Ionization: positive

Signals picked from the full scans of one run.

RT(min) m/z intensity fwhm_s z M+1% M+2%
17.21 658.577 6.8e1 16 - - -
17.22 606.556 1.1e2 9 - - -
17.22 564.508 8.7e1 19 - - -
17.22 552.511 7.9e1 33 - - -
17.22 664.618 7.3e1 8 - - -
17.23 618.548 9.0e1 25 - - -
17.24 634.580 1.1e2 30 - - -
17.24 660.587 7.3e1 9 - - -
17.25 662.607 7.9e1 28 - - -
17.25 602.524 7.2e1 8 - - -
17.27 636.592 1.1e2 19 - - -
17.27 596.570 9.4e1 13 1 40 -
17.28 606.549 1.0e2 7 - - -
17.28 566.520 9.4e1 6 - - -
17.28 632.562 8.7e1 19 - - -
17.28 421.308 8.3e1 16 - - -
17.28 644.559 7.3e1 11 - - -
17.29 554.524 6.9e1 12 - - -
17.30 580.537 9.7e1 10 - - -
17.30 550.491 6.9e1 14 - - -
17.31 578.524 1.0e2 41 - - -
17.32 621.391 4.2e2 16 1 36 -
17.35 604.541 8.6e1 5 - - -
17.35 624.593 8.3e1 14 - - -
17.35 568.539 8.2e1 17 - - -
17.36 638.599 7.5e1 7 - - -
17.36 607.551 7.3e1 8 - - -
17.37 590.522 8.5e1 21 - - -
17.38 592.539 1.1e2 25 - - -
17.39 648.590 1.0e2 13 - - -
17.39 564.509 7.9e1 12 - - -
17.39 538.499 7.2e1 19 - - -
17.39 690.623 6.9e1 10 - - -
17.39 610.584 8.2e1 11 - - -
17.39 576.501 7.6e1 5 - - -
17.40 594.547 1.0e2 5 - - -
17.40 676.614 7.8e1 12 - - -
17.42 660.596 7.4e1 5 - - -
17.43 592.539 1.1e2 17 1 57 -
17.44 797.454 2.3e3 3 1 47 16
17.44 792.500 2.9e2 3 1 47 -
17.44 691.359 1.2e2 4 - - -
17.44 590.516 7.9e1 5 - - -
17.44 821.476 2.9e2 6 1 41 -
17.44 771.406 2.5e2 3 1 44 -
17.44 865.433 1.6e2 4 - - -
17.44 800.447 8.9e1 3 - - -
17.44 1021.552 8.6e1 7 1 69 27
17.47 638.605 7.1e1 4 1 42 -
17.48 606.549 1.1e2 13 - - -
17.48 620.562 1.0e2 7 - - -
17.48 582.548 8.4e1 17 - - -
17.49 610.565 9.1e1 3 - - -
17.50 662.604 7.7e1 13 - - -
17.50 632.562 9.0e1 14 - - -
17.51 650.606 9.4e1 17 - - -
17.53 630.545 6.9e1 13 - - -
17.54 566.527 9.5e1 20 - - -
17.54 580.542 8.8e1 4 - - -
17.54 538.494 7.4e1 13 - - -
17.54 607.552 6.9e1 7 - - -
17.55 594.550 1.1e2 17 - - -
17.55 632.553 8.0e1 7 - - -
17.55 660.596 6.9e1 4 - - -
17.55 622.581 1.1e2 32 - - -
17.55 634.576 9.5e1 18 - - -
17.55 652.601 7.2e1 6 - - -
17.56 648.600 8.3e1 5 - - -
17.56 676.607 7.0e1 3 - - -
17.59 624.585 7.6e1 4 - - -
17.59 660.586 6.8e1 11 - - -
17.61 144.983 2.7e2 5 - - -
17.61 146.983 1.4e2 5 - - -
17.61 103.962 8.2e1 5 - - -
17.61 618.558 6.9e1 4 - - -
17.61 467.073 3.0e2 3 1 49 32
17.66 265.956 1.2e2 12 - - -
17.67 566.852 1.8e2 11 - - -
17.67 906.749 1.3e2 10 - - -
17.68 702.811 1.9e2 10 1 16 -
17.68 634.831 1.6e2 8 - - -
17.68 362.910 1.5e2 11 - - -
17.68 906.758 1.2e2 9 1 18 -
17.68 646.571 7.3e1 9 - - -
17.68 802.719 6.9e1 6 - - -
17.69 226.946 3.5e2 11 - - -
17.69 498.872 1.7e2 11 - - -
17.69 838.774 1.5e2 9 1 17 -
17.69 974.730 9.2e1 8 - - -
17.69 592.533 8.9e1 6 - - -
17.70 430.890 2.8e2 12 - - -
17.70 632.559 7.1e1 10 - - -
17.71 974.742 1.1e2 6 - - -
17.71 1042.714 8.1e1 9 - - -
17.71 1110.688 7.2e1 5 - - -
17.71 648.578 7.0e1 7 - - -
17.72 770.792 1.5e2 10 - - -
17.73 618.544 8.5e1 8 - - -
17.73 608.567 8.4e1 10 1 49 -
17.73 469.896 7.9e1 12 - - -
17.74 646.581 7.2e1 8 - - -
17.75 638.600 8.0e1 7 - - -
17.76 606.551 8.3e1 7 - - -
17.76 578.519 7.4e1 6 1 59 -
17.77 624.592 7.6e1 8 - - -
17.77 620.570 9.5e1 9 - - -
17.77 636.594 8.9e1 4 - - -
17.77 596.563 7.5e1 5 - - -
17.77 582.545 6.9e1 4 - - -
17.79 590.517 7.1e1 3 - - -
17.79 632.568 6.9e1 5 - - -
17.80 676.626 7.5e1 4 - - -
17.81 490.784 5.9e2 2 - - -
17.81 449.766 2.9e2 2 - - -
17.82 149.955 3.1e2 2 - - -
17.82 100.513 1.7e2 2 - - -
17.82 297.874 1.7e2 3 - - -
17.82 151.953 1.7e2 3 - - -
17.82 115.968 1.2e2 3 - - -
17.82 102.037 9.3e1 2 - - -
17.82 112.520 8.9e1 2 - - -
17.82 190.979 8.0e1 2 - - -
17.83 303.875 8.8e1 5 - - -
17.83 102.513 7.5e1 2 - - -
17.83 243.879 2.1e2 3 - - -
17.84 182.967 2.2e2 4 - - -
17.84 258.876 1.6e2 3 - - -
17.84 165.984 7.6e1 6 - - -
17.85 111.988 7.4e1 4 - - -
17.87 239.888 6.9e1 6 - - -
17.88 241.876 5.0e2 6 1 23 -
17.88 282.901 1.2e2 6 - - -
17.88 213.885 1.0e2 7 - - -
17.89 242.877 9.9e1 5 - - -
17.89 131.933 6.9e1 3 - - -
17.89 172.957 6.9e1 4 - - -
17.92 303.870 8.1e1 8 - - -
17.94 158.961 4.4e2 19 - - -
17.94 110.022 1.9e2 17 - - -
17.94 128.955 1.8e2 20 - - -
17.95 258.875 1.5e2 5 - - -
17.95 111.984 1.1e2 4 - - -
17.96 159.971 7.3e1 6 - - -
17.98 154.991 1.7e2 13 - - -
17.99 111.980 1.0e2 8 - - -
17.99 130.969 2.7e2 18 - - -
17.99 234.940 7.6e1 3 - - -
18.05 234.943 8.0e1 8 - - -
18.06 114.972 7.4e1 18 - - -
18.08 193.922 7.6e1 8 - - -
18.10 111.976 8.6e1 16 - - -
18.10 113.965 5.8e2 30 1 10 -
18.10 154.990 1.1e2 8 - - -
18.14 139.968 7.0e1 17 - - -
18.15 287.877 8.0e1 11 - - -
18.19 141.958 6.0e2 51 1 13 -
18.22 246.857 1.3e2 18 1 15 -
18.23 139.968 7.0e1 16 - - -
18.56 130.970 6.9e1 24 - - -
18.79 118.947 8.0e1 47 - - -
